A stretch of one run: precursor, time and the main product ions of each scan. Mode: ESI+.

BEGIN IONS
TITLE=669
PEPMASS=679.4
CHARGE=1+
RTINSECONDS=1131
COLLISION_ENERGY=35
662.3 100
661.1 48
660.4 7
659.2 23
645.5 20
643.4 12
619.4 19
617.4 6
585.8 7
585.0 10
583.3 8
581.5 5
565.1 11
559.4 5
523.4 8
497.4 27
487.2 10
480.4 7
463.3 15
394.3 10
272.3 6
226.2 18
END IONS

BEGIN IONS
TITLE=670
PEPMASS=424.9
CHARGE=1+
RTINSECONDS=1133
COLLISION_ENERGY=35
424.9 12
416.5 11
415.3 12
408.0 8
407.0 100
406.3 46
405.1 12
397.1 9
388.6 14
383.7 10
382.6 7
381.1 16
380.4 7
379.1 5
364.2 6
352.8 8
347.0 5
337.1 5
330.8 52
310.9 9
289.0 5
159.0 46
END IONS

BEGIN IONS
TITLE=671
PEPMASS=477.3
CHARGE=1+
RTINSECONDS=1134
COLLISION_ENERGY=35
468.1 13
460.4 28
459.6 93
458.8 99
458.2 20
443.1 14
442.3 100
441.1 15
420.1 16
406.3 87
390.3 13
383.8 18
382.8 53
380.6 27
374.4 12
364.2 42
362.9 34
347.3 38
335.3 19
247.0 79
236.1 56
179.0 12
END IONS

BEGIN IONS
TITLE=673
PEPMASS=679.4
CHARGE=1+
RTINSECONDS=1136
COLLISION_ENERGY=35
670.2 5
662.5 100
661.5 36
660.6 30
659.2 15
650.8 5
645.4 17
643.2 13
619.5 18
585.9 9
584.7 9
564.8 12
559.4 7
523.5 10
522.4 6
505.4 8
497.4 19
487.3 7
480.4 7
463.4 14
272.2 9
226.2 14
END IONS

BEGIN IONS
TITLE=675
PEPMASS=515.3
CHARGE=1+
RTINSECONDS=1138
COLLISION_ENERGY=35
498.4 100
497.5 40
496.7 11
481.3 65
480.3 46
473.4 6
463.4 7
420.5 7
402.4 7
385.3 10
382.2 8
368.3 11
367.3 12
341.2 18
274.2 18
271.3 10
257.1 59
242.1 45
225.1 11
214.1 7
175.1 47
158.1 10
END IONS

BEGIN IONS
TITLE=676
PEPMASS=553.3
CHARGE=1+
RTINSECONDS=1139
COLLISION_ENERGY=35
543.7 3
536.1 34
534.9 25
518.3 14
511.3 6
493.3 100
482.3 3
458.9 4
439.0 3
438.3 13
422.3 24
421.7 4
END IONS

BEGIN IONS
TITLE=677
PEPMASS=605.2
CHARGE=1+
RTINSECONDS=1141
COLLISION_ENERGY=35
596.5 11
595.8 6
587.8 30
586.9 100
586.2 34
584.6 7
569.3 76
568.2 63
566.7 13
563.4 8
558.6 7
551.3 6
550.2 17
545.2 32
544.1 77
541.4 8
524.3 5
511.9 9
510.9 19
509.2 13
508.2 50
490.9 23
END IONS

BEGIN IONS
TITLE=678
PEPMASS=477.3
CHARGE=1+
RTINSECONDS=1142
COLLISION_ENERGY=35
468.6 8
467.7 7
461.1 13
460.0 57
458.8 100
447.0 9
443.3 12
442.3 39
440.9 10
432.6 15
406.2 30
383.6 11
382.7 26
381.0 8
374.3 7
364.1 19
363.0 16
347.3 17
346.1 7
335.1 16
247.1 38
236.1 34
END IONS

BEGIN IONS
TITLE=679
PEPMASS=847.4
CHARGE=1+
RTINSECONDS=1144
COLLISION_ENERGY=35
838.3 10
830.6 22
829.7 100
828.8 76
827.6 20
821.7 7
812.2 9
811.2 28
810.5 13
809.1 9
805.3 6
803.6 13
801.8 7
801.0 8
787.1 10
752.8 11
733.2 80
732.6 32
715.1 8
619.2 7
544.5 9
455.2 7
END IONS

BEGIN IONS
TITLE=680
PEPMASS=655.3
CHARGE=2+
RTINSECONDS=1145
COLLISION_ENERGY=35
645.9 11
645.1 13
638.0 27
637.1 100
636.4 56
631.0 9
619.1 18
618.4 14
617.1 10
613.1 9
611.1 10
595.4 21
594.3 14
578.6 12
561.8 14
560.8 44
559.4 52
558.7 14
540.9 33
540.1 15
519.2 14
480.4 26
END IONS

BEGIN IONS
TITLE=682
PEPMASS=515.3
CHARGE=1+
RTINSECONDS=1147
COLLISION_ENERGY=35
498.4 100
497.3 41
481.3 61
480.3 43
470.4 4
463.3 7
420.5 5
402.2 6
385.3 8
382.3 4
368.2 12
367.3 10
341.1 20
324.2 5
274.2 19
271.3 9
257.1 64
242.0 41
225.1 11
214.1 5
175.1 43
158.1 8
END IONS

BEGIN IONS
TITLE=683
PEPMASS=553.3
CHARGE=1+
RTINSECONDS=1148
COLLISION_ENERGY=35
536.2 34
535.4 6
534.7 20
523.3 2
518.2 16
516.8 3
511.2 5
509.3 2
493.2 100
491.8 2
482.2 3
475.5 2
458.8 4
439.0 2
438.3 12
422.1 28
397.3 2
END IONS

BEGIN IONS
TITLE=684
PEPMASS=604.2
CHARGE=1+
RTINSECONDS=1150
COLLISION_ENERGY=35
603.9 8
595.1 6
593.9 9
586.3 100
585.4 44
583.8 13
575.2 7
568.1 58
561.2 8
560.0 13
550.1 23
545.3 9
544.2 89
543.2 47
526.9 5
510.8 14
509.7 22
508.1 46
505.6 5
491.1 6
489.8 21
468.0 5
END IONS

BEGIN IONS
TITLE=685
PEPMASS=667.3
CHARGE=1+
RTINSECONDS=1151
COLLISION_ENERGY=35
658.1 6
652.4 3
649.8 14
648.8 49
644.5 3
639.5 3
631.3 7
630.5 4
625.6 3
623.4 4
622.6 3
609.6 3
607.0 4
573.8 6
572.8 12
571.5 3
569.3 11
568.4 5
553.4 100
552.7 14
550.2 3
509.2 3
END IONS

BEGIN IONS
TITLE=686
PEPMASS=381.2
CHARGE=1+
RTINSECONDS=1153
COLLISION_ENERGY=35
380.8 7
372.0 3
371.3 3
364.0 18
363.0 83
362.2 6
360.6 4
351.5 3
350.5 5
346.0 4
345.0 9
340.1 4
336.8 8
295.3 3
288.0 6
287.0 11
282.9 3
282.1 100
265.1 4
264.1 20
247.1 13
179.1 14
END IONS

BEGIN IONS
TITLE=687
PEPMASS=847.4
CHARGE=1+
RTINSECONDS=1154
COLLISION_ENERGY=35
839.5 6
835.8 5
830.5 19
829.4 100
828.5 45
827.4 9
820.7 6
816.6 6
811.3 13
802.8 6
795.0 4
787.2 11
767.9 5
752.8 10
750.8 6
750.1 6
733.9 7
733.2 46
732.6 25
711.0 17
701.5 6
673.3 5
END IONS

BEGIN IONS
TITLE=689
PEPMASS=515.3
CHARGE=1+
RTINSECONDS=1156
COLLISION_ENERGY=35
498.4 100
497.5 40
496.7 19
481.3 66
480.3 45
463.5 6
420.5 7
402.2 7
385.3 11
382.2 9
368.2 12
367.2 13
341.2 17
325.2 6
274.2 19
271.2 10
257.1 71
242.0 45
225.1 14
214.1 7
175.1 48
158.1 10
END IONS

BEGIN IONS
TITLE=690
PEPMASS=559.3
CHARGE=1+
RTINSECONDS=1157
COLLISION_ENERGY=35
542.1 9
541.4 5
540.7 11
539.3 2
524.4 4
523.2 2
517.3 9
499.3 100
482.5 2
479.5 6
464.8 5
440.2 13
428.3 4
318.2 2
303.2 2
258.1 2
219.1 3
END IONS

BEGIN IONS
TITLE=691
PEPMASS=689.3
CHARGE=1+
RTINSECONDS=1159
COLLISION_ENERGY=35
672.3 4
671.1 26
669.3 3
652.9 3
651.2 2
650.3 2
629.4 23
628.7 10
604.3 2
594.8 4
591.2 4
575.3 100
553.3 5
515.3 4
END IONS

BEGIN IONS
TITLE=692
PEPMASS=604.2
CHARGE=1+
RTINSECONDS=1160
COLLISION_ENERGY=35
594.3 10
587.7 7
586.4 79
585.6 79
584.9 8
584.1 6
583.4 12
577.6 7
568.2 66
567.1 11
561.3 7
560.2 9
550.3 20
546.9 6
544.2 100
543.3 57
523.8 9
510.8 10
509.9 30
509.2 10
508.0 62
489.7 14
END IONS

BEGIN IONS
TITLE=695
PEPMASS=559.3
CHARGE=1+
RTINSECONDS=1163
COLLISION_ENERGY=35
542.4 5
541.6 9
540.9 11
539.4 3
524.4 3
521.3 3
517.3 7
500.2 2
499.3 100
479.3 5
464.8 3
440.2 14
428.2 4
318.1 2
303.3 3
219.1 4
END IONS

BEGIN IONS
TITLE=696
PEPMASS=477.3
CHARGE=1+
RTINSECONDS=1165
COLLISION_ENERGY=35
477.0 10
468.0 13
460.1 61
459.0 100
458.4 24
443.2 15
442.3 68
441.0 11
433.0 9
406.3 47
383.9 22
382.8 21
380.7 17
374.3 12
365.3 10
364.3 21
363.1 21
362.3 12
347.1 24
335.3 25
247.1 43
236.1 62
END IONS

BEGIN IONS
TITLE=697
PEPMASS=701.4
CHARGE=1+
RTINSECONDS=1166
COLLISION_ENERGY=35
690.6 3
684.4 8
683.5 100
682.9 30
681.7 6
680.9 8
673.8 3
666.0 3
665.0 6
659.4 3
658.3 3
657.3 4
641.5 49
640.6 7
607.8 6
606.9 7
604.7 3
587.8 3
586.7 12
572.6 3
564.9 2
545.3 15
END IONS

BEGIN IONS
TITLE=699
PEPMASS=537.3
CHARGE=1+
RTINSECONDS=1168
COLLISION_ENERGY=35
520.3 5
519.4 100
518.8 17
478.3 2
477.2 54
381.2 23
END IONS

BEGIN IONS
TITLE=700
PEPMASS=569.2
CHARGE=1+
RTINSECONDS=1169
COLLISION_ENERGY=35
560.3 3
552.0 9
551.0 33
549.6 3
532.9 4
525.2 3
509.3 100
508.6 21
475.9 3
475.1 3
474.4 2
454.9 5
328.2 4
END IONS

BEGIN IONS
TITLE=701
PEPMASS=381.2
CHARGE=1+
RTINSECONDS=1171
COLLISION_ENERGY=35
381.0 13
372.1 9
364.0 17
362.9 82
362.2 9
361.0 5
346.1 3
345.1 4
339.7 6
338.1 4
336.7 8
335.3 5
323.1 3
287.9 6
286.9 9
282.1 100
267.0 6
264.1 25
252.9 4
250.9 3
247.3 9
179.1 15
END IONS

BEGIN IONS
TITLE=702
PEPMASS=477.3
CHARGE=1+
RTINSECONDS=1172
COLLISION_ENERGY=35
468.4 12
461.3 11
460.1 53
459.1 100
458.4 30
457.1 12
443.4 8
442.3 43
440.9 12
433.4 8
406.4 26
390.2 8
383.0 33
380.7 8
364.4 16
363.1 12
362.3 11
348.3 8
347.2 15
335.3 16
247.1 38
236.1 38
END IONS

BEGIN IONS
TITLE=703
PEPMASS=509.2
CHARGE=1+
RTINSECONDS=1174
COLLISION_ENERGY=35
508.9 7
507.6 5
500.4 9
499.5 20
492.2 49
491.1 100
490.5 48
481.0 6
473.1 9
464.9 16
448.2 7
438.3 82
437.3 11
424.1 37
416.1 12
415.1 16
397.5 6
395.4 12
394.7 15
380.3 17
353.2 7
268.0 19
END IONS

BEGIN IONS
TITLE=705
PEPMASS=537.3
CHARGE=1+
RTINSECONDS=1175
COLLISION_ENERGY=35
520.3 7
519.4 100
518.8 19
493.4 2
478.2 3
477.3 48
476.6 7
442.9 2
381.2 24
END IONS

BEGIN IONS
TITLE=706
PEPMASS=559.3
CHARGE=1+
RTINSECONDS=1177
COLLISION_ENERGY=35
542.4 5
541.5 11
540.8 10
539.2 4
522.8 3
521.3 3
517.3 9
500.3 2
499.3 100
479.4 8
465.2 2
440.2 13
428.2 4
303.2 2
258.3 2
219.0 4
END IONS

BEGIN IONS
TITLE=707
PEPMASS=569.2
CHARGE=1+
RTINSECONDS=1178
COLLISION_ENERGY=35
552.5 2
551.5 17
550.8 17
550.2 2
533.0 3
509.2 100
508.1 9
474.9 4
454.8 5
328.1 3
END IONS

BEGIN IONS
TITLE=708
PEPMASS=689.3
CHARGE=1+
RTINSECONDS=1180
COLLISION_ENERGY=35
679.8 3
672.5 6
671.4 23
670.5 15
668.8 3
653.0 5
650.9 3
629.4 31
628.8 7
595.9 2
594.7 4
591.4 3
575.3 100
569.3 5
557.4 2
553.2 6
515.4 4
493.2 2
END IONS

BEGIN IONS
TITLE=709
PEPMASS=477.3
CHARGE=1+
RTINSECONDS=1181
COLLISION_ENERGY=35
467.9 10
461.3 7
460.1 46
458.9 100
457.8 9
443.3 9
442.3 36
441.0 11
433.0 7
432.1 8
430.5 6
406.2 34
384.0 12
382.8 21
381.0 6
364.3 15
362.9 16
347.3 13
346.6 6
335.4 10
247.1 34
236.1 37
END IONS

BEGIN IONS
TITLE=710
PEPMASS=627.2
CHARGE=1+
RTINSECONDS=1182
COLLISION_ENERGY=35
626.8 4
618.5 9
617.6 11
610.6 3
609.5 35
608.7 55
608.0 12
606.8 6
603.8 3
597.2 6
591.3 100
590.2 24
589.4 5
582.8 3
573.1 4
567.2 16
566.1 7
534.0 3
533.0 10
532.3 6
531.0 4
512.8 17
END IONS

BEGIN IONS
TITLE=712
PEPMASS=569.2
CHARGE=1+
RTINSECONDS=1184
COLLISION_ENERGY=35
559.7 3
551.4 21
550.8 17
550.1 5
539.2 3
533.4 3
509.3 100
508.3 14
492.6 2
475.9 2
474.8 4
454.9 3
328.1 2
END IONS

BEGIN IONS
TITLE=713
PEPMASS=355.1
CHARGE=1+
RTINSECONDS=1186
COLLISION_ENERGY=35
354.8 5
345.8 3
339.0 5
337.8 4
337.0 37
336.4 11
311.1 3
284.9 16
267.0 100
261.0 5
240.4 2
END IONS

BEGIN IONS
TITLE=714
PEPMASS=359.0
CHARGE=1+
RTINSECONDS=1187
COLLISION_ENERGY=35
350.2 11
341.9 11
340.9 100
338.9 4
330.3 4
329.3 7
327.1 3
323.2 2
322.1 3
314.7 4
288.0 2
271.1 4
270.0 4
269.3 4
265.0 3
END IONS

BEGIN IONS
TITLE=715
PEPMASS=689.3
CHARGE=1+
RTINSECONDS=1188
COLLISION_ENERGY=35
680.2 2
679.3 3
671.9 9
671.1 25
670.4 7
669.0 2
658.6 2
653.4 4
652.7 4
645.2 2
629.1 35
595.7 4
594.6 4
591.3 4
575.2 100
569.3 2
553.1 6
515.2 5
END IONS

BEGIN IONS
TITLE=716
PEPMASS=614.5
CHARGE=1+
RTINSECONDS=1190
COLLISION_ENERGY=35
614.6 18
605.0 21
597.0 44
596.3 89
595.6 100
587.0 9
579.1 9
578.1 20
572.2 20
570.6 13
555.2 10
554.3 15
537.8 14
520.9 24
520.2 11
519.5 23
500.9 16
500.0 28
486.5 17
468.4 40
467.7 10
355.3 11
END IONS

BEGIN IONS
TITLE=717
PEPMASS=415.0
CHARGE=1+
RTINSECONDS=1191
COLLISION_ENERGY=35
414.9 15
413.5 4
406.9 4
399.0 6
398.1 16
397.0 94
396.3 33
387.2 3
379.1 4
373.7 3
372.2 5
371.2 8
369.5 4
368.4 4
345.0 7
343.1 5
335.0 3
327.0 100
321.0 17
318.9 4
300.9 9
287.2 4
END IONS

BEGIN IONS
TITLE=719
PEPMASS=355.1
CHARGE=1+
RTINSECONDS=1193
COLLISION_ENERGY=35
355.0 3
339.1 4
337.9 3
336.9 47
327.4 3
311.0 2
285.0 13
284.3 3
269.0 2
267.0 100
260.9 4
END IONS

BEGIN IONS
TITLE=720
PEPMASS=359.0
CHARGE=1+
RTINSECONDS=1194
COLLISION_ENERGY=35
358.9 13
350.2 10
341.8 7
341.0 100
340.4 34
338.9 8
331.0 6
329.2 3
326.9 3
323.8 3
322.7 4
318.0 4
316.1 3
315.0 5
314.3 3
286.9 3
278.9 5
271.1 3
270.0 8
269.0 7
267.9 3
265.0 6
END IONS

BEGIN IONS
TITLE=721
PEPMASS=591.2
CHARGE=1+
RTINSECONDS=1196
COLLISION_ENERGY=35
590.9 3
582.3 2
581.4 6
573.7 12
572.9 32
572.2 5
555.1 4
554.4 4
553.2 4
549.5 4
547.2 8
546.3 12
531.2 100
517.2 2
497.8 2
496.8 8
476.9 5
END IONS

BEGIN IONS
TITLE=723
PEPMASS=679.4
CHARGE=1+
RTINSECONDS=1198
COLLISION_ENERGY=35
669.8 10
663.8 8
662.5 100
661.7 83
660.7 49
659.3 20
645.4 28
643.1 22
619.2 26
617.4 11
584.9 9
564.8 30
559.4 9
523.5 10
522.6 8
505.4 7
497.5 31
487.4 10
463.3 18
394.3 10
272.2 11
226.1 20
END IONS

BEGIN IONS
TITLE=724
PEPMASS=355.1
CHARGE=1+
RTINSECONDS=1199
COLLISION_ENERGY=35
354.8 5
339.0 4
337.9 4
336.9 38
336.1 5
285.1 10
284.4 4
267.0 100
261.0 5
END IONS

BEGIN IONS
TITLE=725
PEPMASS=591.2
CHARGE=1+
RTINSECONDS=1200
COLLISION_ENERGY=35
590.9 2
582.1 3
573.9 8
573.0 34
572.2 4
571.0 2
555.5 3
554.5 5
553.2 4
549.2 4
547.2 8
546.2 14
545.1 2
531.2 100
520.1 3
497.9 4
496.7 8
476.9 4
454.9 2
END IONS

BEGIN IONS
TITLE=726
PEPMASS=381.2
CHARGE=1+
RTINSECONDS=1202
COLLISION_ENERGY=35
371.8 5
363.9 21
363.1 83
362.3 33
360.8 7
353.1 5
351.4 4
344.9 5
339.8 3
338.1 3
337.1 5
336.4 6
335.1 8
322.9 5
309.0 4
287.9 7
286.7 14
282.1 100
267.1 4
264.1 26
247.0 6
179.0 14
END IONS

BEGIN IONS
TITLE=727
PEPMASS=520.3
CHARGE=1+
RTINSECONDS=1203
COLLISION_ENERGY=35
511.6 2
510.6 4
503.0 16
501.9 30
501.3 10
500.0 2
478.4 16
477.4 100
476.7 8
426.8 8
425.7 4
END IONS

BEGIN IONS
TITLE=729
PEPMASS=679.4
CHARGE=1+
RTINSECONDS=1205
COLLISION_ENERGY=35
662.4 100
661.1 60
660.2 10
659.3 19
645.5 21
643.1 18
619.3 17
617.2 6
585.8 7
584.8 10
583.5 9
581.2 5
564.9 16
559.4 6
523.3 10
522.3 5
505.4 5
497.4 22
487.4 8
463.1 15
394.3 7
226.2 18
END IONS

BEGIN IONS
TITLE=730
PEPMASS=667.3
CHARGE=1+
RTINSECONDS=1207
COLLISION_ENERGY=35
657.8 6
652.1 3
649.6 25
648.7 26
647.6 3
646.6 3
631.4 2
630.7 4
629.2 3
622.4 2
621.0 3
609.5 3
607.3 3
606.6 3
573.9 7
572.8 6
569.3 8
568.1 4
553.2 100
550.1 2
535.2 2
530.9 4
END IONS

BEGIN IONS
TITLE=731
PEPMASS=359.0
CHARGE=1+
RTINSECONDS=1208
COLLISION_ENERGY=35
350.8 3
350.1 8
341.9 8
340.9 100
338.9 6
331.2 4
329.4 8
326.9 3
323.7 2
315.2 3
314.3 4
279.1 3
271.0 4
270.0 3
269.3 4
268.0 3
265.0 2
END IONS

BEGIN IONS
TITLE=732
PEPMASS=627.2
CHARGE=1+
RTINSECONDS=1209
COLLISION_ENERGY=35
627.0 8
618.1 6
617.3 12
609.8 24
608.8 69
608.1 31
607.3 8
603.7 4
599.0 4
591.2 100
590.2 33
589.1 6
583.0 9
580.7 4
567.3 11
565.9 8
533.6 5
532.8 18
530.9 5
530.0 5
512.8 17
490.8 6
END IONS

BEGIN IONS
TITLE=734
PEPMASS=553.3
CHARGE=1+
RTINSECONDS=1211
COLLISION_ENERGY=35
543.5 5
536.2 32
534.9 27
518.2 16
517.0 2
511.3 4
509.1 3
493.2 100
482.3 3
458.8 5
439.0 4
438.3 9
425.4 3
422.2 23
END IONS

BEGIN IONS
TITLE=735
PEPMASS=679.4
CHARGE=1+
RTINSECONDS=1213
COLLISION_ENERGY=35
662.5 100
661.7 78
660.8 43
659.2 30
645.4 29
643.0 24
634.5 8
619.4 30
585.8 8
584.7 11
583.5 8
566.0 6
564.9 23
548.3 7
523.5 9
505.5 6
497.4 30
487.4 8
480.3 7
463.3 7
394.2 9
226.2 17
END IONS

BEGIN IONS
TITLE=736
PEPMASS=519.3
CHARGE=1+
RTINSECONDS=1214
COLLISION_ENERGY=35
519.5 5
511.1 4
510.0 7
503.1 4
501.9 28
501.0 66
500.3 25
498.8 7
489.3 3
484.1 5
483.0 9
480.8 3
477.4 100
476.7 19
475.2 6
474.3 4
448.2 4
447.1 4
439.1 3
425.9 5
424.8 16
404.9 11
END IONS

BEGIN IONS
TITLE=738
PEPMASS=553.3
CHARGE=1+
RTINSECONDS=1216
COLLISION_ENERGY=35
543.6 2
536.2 32
535.0 28
534.2 3
533.0 2
518.2 18
516.9 3
511.4 4
510.4 3
509.2 3
493.3 100
482.3 3
459.7 2
458.8 4
439.0 3
438.3 15
425.2 3
422.3 22
421.7 5
END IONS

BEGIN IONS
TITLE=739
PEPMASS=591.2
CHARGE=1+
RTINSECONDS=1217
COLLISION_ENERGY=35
582.2 4
574.2 6
573.5 18
572.7 33
571.1 3
560.4 3
556.4 2
554.5 5
553.5 4
552.8 3
549.1 2
547.2 7
546.2 13
531.2 100
514.6 2
496.9 6
496.2 2
476.9 7
END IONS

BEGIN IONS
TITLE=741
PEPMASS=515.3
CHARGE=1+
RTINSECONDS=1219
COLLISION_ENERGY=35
498.5 100
497.7 36
496.9 18
481.3 62
480.3 49
473.3 5
463.3 7
402.3 6
385.3 11
382.3 7
368.2 10
367.2 9
341.3 20
324.2 6
274.2 14
271.2 10
257.2 62
242.1 47
225.1 10
214.1 6
175.0 50
158.1 8
END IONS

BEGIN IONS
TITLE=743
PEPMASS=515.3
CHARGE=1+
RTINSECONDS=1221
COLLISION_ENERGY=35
498.3 100
497.2 37
481.4 59
480.4 43
473.4 6
463.2 6
402.2 5
385.3 10
382.3 5
368.2 8
367.2 9
341.1 17
325.2 5
324.2 5
274.1 16
271.3 8
257.1 61
242.0 36
225.2 12
214.2 5
175.0 46
158.0 6
END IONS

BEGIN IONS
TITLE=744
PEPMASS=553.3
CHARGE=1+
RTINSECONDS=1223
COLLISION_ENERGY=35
543.7 2
536.2 31
535.0 23
518.2 17
516.7 3
511.3 4
510.3 3
493.2 100
482.3 2
458.9 5
439.0 2
438.2 13
425.3 3
422.3 23
END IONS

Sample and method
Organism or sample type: Homo sapiens
MS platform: Thermo LTQ XL
Study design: In-gel proteomic characterization of pooled exercise-induced sweat to deepen coverage of the sweat protein content. Pooled sweat was separated on two SDS-PAGE gels with different loading (peptide-based vs protein-based), and gel slices were analysed.
Material: sweat
Method: gel loaded with 175ug_Peptide
Treatment: exercise on treadmill
Fraction: gel slice 8
This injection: chromatography: Reversed phase; Easy-Spray PepMap 50µm x 150µm, 100Å, 2µm
Dataset: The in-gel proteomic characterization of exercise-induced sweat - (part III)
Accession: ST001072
